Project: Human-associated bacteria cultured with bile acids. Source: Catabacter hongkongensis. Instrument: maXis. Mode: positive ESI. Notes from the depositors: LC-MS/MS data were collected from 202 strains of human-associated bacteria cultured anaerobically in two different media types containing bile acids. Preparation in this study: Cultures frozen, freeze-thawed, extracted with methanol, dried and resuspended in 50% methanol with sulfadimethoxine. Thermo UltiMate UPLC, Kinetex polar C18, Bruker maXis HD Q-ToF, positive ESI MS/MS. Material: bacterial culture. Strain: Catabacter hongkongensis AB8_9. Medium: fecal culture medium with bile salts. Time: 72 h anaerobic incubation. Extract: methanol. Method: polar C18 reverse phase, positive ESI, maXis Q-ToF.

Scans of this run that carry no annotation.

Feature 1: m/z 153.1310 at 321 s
**moderate** 79.0551	83.9735	90.9475	95.8984	98.0847	126.9696	137.0246
**intense** 92.9052	103.9431	113.0185	125.1076

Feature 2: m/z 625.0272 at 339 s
**faint** 393.9698	475.9964	477.9911	540.0057	558.0167
**moderate** 623.0311
**intense** 622.0281

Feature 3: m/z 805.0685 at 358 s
**faint** 357.2804	434.2964	608.4201	608.9229
**moderate** 416.2857	433.2926
**intense** 415.2826

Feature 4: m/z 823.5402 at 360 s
**faint** 97.0303	198.1231	263.1960	281.1348	429.2136	430.2328	431.2447	431.2711	432.2551	437.1971	449.2619	450.2711	454.7768	465.2463	468.5426	510.7890	599.3820	618.9009	627.1880	627.3922	627.8913	628.4029	667.9538	717.6953	720.3516	819.7784	821.5294
**intense** 823.5400

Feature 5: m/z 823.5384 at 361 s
**faint** 91.0542	113.0591	263.1370	411.2122	429.2202	434.2578	437.3170	468.2650	522.2567	539.1529	544.3155	562.3369	582.8709	600.3713	624.3334	627.8941	628.8842	668.3412	702.2664
**moderate** 415.2783	431.2460	437.1967	437.2623	449.2528	467.2630	618.8906	627.3916
**intense** 823.5315

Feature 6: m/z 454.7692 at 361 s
**faint** 109.1031	119.0147	119.0874	133.1001	135.1171	147.1173	148.1159	149.0903	178.1696	192.9559	195.1376	229.1977	239.0927	287.2045	320.2667	321.2549	339.2673	358.2819	395.2253	412.2700	415.3723	431.2383	433.2911	444.2352	449.2620
**moderate** 357.2819	416.2845
**intense** 415.2836

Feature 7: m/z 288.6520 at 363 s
**faint** 80.0595	109.0995	113.0933	133.0975	134.9724	144.9925	157.0153	176.0329	180.9580	181.0380	196.0399	203.0361	205.0317	206.9487	210.0939	224.1022	249.1159	270.9661
**moderate** 81.0683	86.0956	95.0848	124.9997	146.9748	196.9247	237.9910	240.0959
**intense** 184.0732	256.0051

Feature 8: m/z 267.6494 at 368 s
**moderate** 104.1070	130.0243	133.9667	139.0327	148.0367	149.0113	150.0292	153.0559	166.0607	184.0542	184.0825	184.1957	184.8886	186.0791	187.9187	193.0152	204.8368	208.9732	223.1333	224.1255	225.1273	242.8703	259.1353	263.1104
**intense** 131.0030	213.1317	221.9061	222.1393

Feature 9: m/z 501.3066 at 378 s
**faint** 80.9453	104.1097	124.9985	127.0037	128.0805	137.0946	166.9337	168.9233	187.1531	193.0014	223.0954	241.0193	287.0786	323.1367	324.3519	340.2929	388.8803	394.2529	398.2691	410.1070	420.7884
**moderate** 184.0777	185.0713	186.0802	409.1061	459.2538	460.2519
**intense** 501.3075

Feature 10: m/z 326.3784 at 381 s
**faint** 104.9545	109.0981	123.0373	145.0987	146.9318	171.1956	174.9668	176.1542	184.0772	185.1000	187.2278	196.9219	213.0744	217.9069	218.9741	227.8868	229.8712	242.1389	247.0499	251.0439	266.9184	291.0900	324.3293
**moderate** 186.2225
**intense** 326.3769

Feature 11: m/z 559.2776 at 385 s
**faint** 80.9448	102.0649	117.9573	140.0724	154.9937	176.0190	197.9585	198.0137	208.0620	213.1498	219.1379	237.9667	260.9930	270.2757	287.8692	397.1940	447.2354	465.2354	502.3282	503.3168
**moderate** 413.2600	414.2675	436.2499	453.2544	523.2939	524.3032
**intense** 435.2485	501.3232

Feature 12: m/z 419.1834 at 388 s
**faint** 90.9741	103.0198	105.0699	115.9624	146.9779	162.9540	169.0184	176.1201	184.8911	204.8535	210.0175	243.1870	257.0817	262.2213	264.2788	286.1193	295.1592	321.1454	360.3204	369.2030	372.1584	379.1542	394.2937	397.0611	403.2473	412.3065	417.1236
**intense** 419.1792

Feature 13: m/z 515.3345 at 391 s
**faint** 415.2742	431.2806	432.2790
**moderate** 414.2685
**intense** 413.2674	515.3350

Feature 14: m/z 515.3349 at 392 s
**faint** 184.0734	431.2799	432.2872
**moderate** 414.2676
**intense** 413.2667	515.3327

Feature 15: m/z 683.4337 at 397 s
**faint** 104.9947	125.0944	145.0495	175.0975	204.0096	226.9464	286.8116	289.1245	306.1200	313.2765	320.8658	325.7401	330.9666	331.9520	341.1924	345.2335	346.7957	362.1593	399.2435	435.2296	462.1418	479.8491	508.4731	546.3526	559.7421	604.0165	680.4641
**intense** 683.4385

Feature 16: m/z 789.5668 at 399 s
**faint** 124.9978	185.0795	288.1502	401.1656	431.0895	586.5859	616.1558	761.2303	787.4366
**moderate** 789.5595
**intense** 184.0734

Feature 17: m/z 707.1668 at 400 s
**faint** 117.0917	129.0910	185.0767	189.0436	216.9010	229.0518	250.1481	251.1153	267.9992	310.0598	345.2465	363.8740	394.8640	396.1820	439.8764	443.1406	507.2668	524.3662	525.3942	526.9573	542.3491	576.0814	591.4670	642.4897	662.0126	703.4976
**intense** 184.0735	707.1664

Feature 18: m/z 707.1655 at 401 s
**faint** 80.9471	82.9461	86.0955	87.0975	96.9213	146.9852	185.0744	206.8955	244.9992	247.8529	252.8710	275.1985	288.1302	300.7995	315.2426	317.2091	350.2014	357.2129	427.2378	455.2245	464.8936	484.0302	503.1830	505.3293	547.1086	705.5895
**intense** 184.0724	707.1696

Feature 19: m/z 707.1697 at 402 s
**faint** 80.9744	86.0953	98.0945	178.0960	193.0496	234.1052	253.0236	280.2500	281.0418	295.8646	312.1343	317.2040	321.2443	356.0776	357.2745	361.2688	420.8259	424.1932	471.3052	513.3128	531.2233	550.3016	593.2148	598.9185	704.4291	705.4728
**intense** 184.0741	707.1713

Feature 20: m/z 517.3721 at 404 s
**faint** 80.9486	82.9421	86.0949	121.1018	128.9504	145.0210	209.0118	210.0488	230.0768	237.1127	238.8852	252.8772	256.1544	272.1663	284.2663	313.2582	317.2058	318.2144	321.2432	331.1497	376.1185	377.8470	380.1281	388.0881	414.9116	435.7785	515.3380
**intense** 517.3716

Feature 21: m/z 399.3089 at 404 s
**faint** 84.0811	97.1020	105.0365	115.9679	133.1057	177.9868	184.0835	184.8858	189.0150	195.0635	203.0870	206.9547	214.0122	225.1266	229.1994	247.9273	253.1386	269.9451	290.9187	298.2483	298.2744	299.2783	300.2779	316.9551	379.3057	395.0428
**moderate** 264.2717
**intense** 399.3080

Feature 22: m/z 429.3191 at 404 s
**faint** 90.9765	105.0639	109.1017	132.9868	142.9783	167.9901	168.0777	169.0357	175.1449	183.0334	184.8871	193.0834	226.9484	247.0894	274.1494	281.1351	302.2913	315.1860	323.2017	333.0703	343.2136	345.9727	355.2859	356.1949	367.9479	369.6865	427.2964
**intense** 429.3177

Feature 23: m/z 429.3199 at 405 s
**faint** 91.0571	96.9212	109.1030	135.0278	151.0251	155.0088	159.0135	165.1295	182.8948	184.0730	184.8881	204.1813	230.2460	255.8610	294.7789	296.2518	311.2951	316.9779	355.1212	357.2906	363.1748	367.1824	367.2669	393.2422	413.1174	427.2999
**intense** 429.3214

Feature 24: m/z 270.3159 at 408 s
**faint** 85.0984	95.0800	102.1250	116.9757	124.1106	135.0810	137.9620	149.1304	156.1707	157.0688	171.0744	184.2062	186.0669	187.2280	203.0574	210.0809	228.1263	245.1163	253.1258	254.2450
**moderate** 186.2225
**intense** 270.3184

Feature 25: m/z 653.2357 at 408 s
**faint** 124.9996	226.1712	299.1777	398.2746	399.2805
**moderate** 184.0738	397.2720	486.3260
**intense** 485.3243

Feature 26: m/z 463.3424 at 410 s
**faint** 107.0833	135.1178	163.1458	168.0569	175.1486	189.1601	208.0379	227.0347	228.0211	263.2010	267.0009	283.0413	284.0529	285.0135	287.0204	297.0858	301.0608	339.2678	355.0725	461.2728
**moderate** 207.0339	223.0615	226.0413	281.0509	300.0591	357.2779
**intense** 225.0435	299.0615

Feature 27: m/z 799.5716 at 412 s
**faint** 91.0531	117.0905	145.0993	186.0698	213.1042	243.7269	261.1846	300.9911	313.2770	319.2758	337.2553	350.1618	355.3788	357.3255	373.2819	374.2842	388.8625	411.0106	420.2531	486.3151	709.5032	720.5400	727.5366	782.5783
**moderate** 356.2692	357.2699
**intense** 184.0725	355.2635

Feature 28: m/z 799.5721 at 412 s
**faint** 125.0035	199.1422	227.1449	237.1639	245.1576	337.2526	353.2531	357.2808	373.2717	523.1794	711.5373	727.5305
**moderate** 356.2651
**intense** 184.0743	355.2630

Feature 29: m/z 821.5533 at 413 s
**faint** 104.1054	184.8888	185.0726	232.1513	642.5811	818.5397	818.6863
**moderate** 821.5518
**intense** 184.0730

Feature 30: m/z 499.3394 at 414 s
**faint** 83.0845	86.0950	90.9729	105.1110	158.9627	184.0761	212.2390	226.9563	236.1085	244.8486	268.1361	360.2905	387.2602	399.2716	400.2141	403.2905	496.3304	497.2760	497.3546	497.3748
**moderate** 398.2760
**intense** 397.2698	499.3391

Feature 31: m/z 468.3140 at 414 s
**moderate** 95.0845	109.1033	123.0777	128.9546	132.9969	133.0844	199.0599	240.2373	245.0088
**intense** 76.0382	80.9471	107.0090	120.0862	144.0042	163.0759	165.0154	171.0125	208.8955	212.1655	226.1900	362.2668	383.3363	392.3346	426.2660	441.1905	466.4168	466.4467	468.3092

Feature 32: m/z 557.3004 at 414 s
**faint** 82.9460	90.9744	216.9187	217.0472	226.9454	240.0548	240.2673	244.0600	244.9926	255.0550	273.8604	284.2607	303.8301	415.2841	435.2355	498.3166	501.3430	503.1477
**moderate** 80.9460	311.3110	420.2538	521.3271	522.3225	554.2703	555.2806
**intense** 397.2733	419.2521	499.3400

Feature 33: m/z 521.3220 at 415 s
**faint** 90.9782	95.0847	153.1336	163.0121	189.1261	218.1188	243.0457	246.1132	254.9439	255.2110	283.2812	315.1510	353.1888	356.1021	359.2472	383.3265	457.3423	460.2728	518.3634	519.2626	519.2930	519.3845
**moderate** 124.9992	265.2714	420.2551	421.2596
**intense** 264.2705	419.2545

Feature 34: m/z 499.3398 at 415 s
**faint** 90.9756	158.9635	184.0739	226.9500	232.0822	240.2703	457.3182	496.3365	497.3502
**moderate** 398.2730
**intense** 397.2710	499.3403

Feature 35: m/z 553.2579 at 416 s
**faint** 82.9434	123.0816	140.0679	141.0535	156.9873	165.1259	167.0657	182.0577	184.0698	185.0722	223.0625	242.2432	252.2712	299.1295	299.1828	311.2932	333.1997	419.1750	485.1092	513.3082
**moderate** 80.9480	198.9749	270.2576	419.2527	551.3486
**intense** 550.6227	551.6307	553.2502

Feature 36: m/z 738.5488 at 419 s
**faint** 82.9412	95.0887	184.8893	194.0215	200.9510	206.8913	207.0957	232.9888	264.2669	306.9879	320.8737	323.0055	353.1545	484.3525	497.1817	505.0934	514.1553	596.3568	673.5004	674.5197	675.5301	710.4328	735.4567	735.5255	736.5247	736.5662
**moderate** 184.0735
**intense** 738.5496

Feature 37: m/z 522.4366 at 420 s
**moderate** 83.0583	95.0854	96.0903	104.1055	107.0487	173.0176	199.1534	223.0913	238.1197	242.2435	255.1118	255.2122	317.1918	340.6562	405.3084	407.2665	420.2585	428.3456	431.2663	449.4334	461.3541	465.2175	475.3532	501.3690	519.2568	519.3276
**intense** 184.0713	184.8896

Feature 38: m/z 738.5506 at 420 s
**faint** 80.9486	162.9107	185.0705	227.1212	230.9945	285.8068	302.8292	312.9757	319.0946	325.3281	379.1315	457.9402	495.3391	498.0928	499.1372	537.1878	583.3881	649.9363	674.4855	699.7784	703.3736	735.5010
**moderate** 211.0962	673.4943	691.5121	735.5455
**intense** 184.0735	738.5509

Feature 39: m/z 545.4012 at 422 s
**faint** 90.9746	91.0532	107.9576	123.1187	153.9795	165.1614	174.9435	208.0149	217.0813	221.0780	244.8528	249.1131	252.8847	262.8658	275.0775	313.0756	314.1819	345.2662	421.1577	421.3585	445.0423	469.2462	505.2357	512.3495	522.7507	543.3710	543.4123
**intense** 545.4031

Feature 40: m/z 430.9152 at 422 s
**faint** 101.0866	133.9843	137.0853	150.9866	154.9701	156.1360	161.1240	169.0640	171.1431	182.8935	184.8882	223.0621	226.9492	232.0954	252.8848	281.0567	311.2978	342.7999	343.2144	361.8076	366.1841	375.1214	389.1922	428.2908	428.4059	429.3170
**moderate** 158.9619
**intense** 90.9760
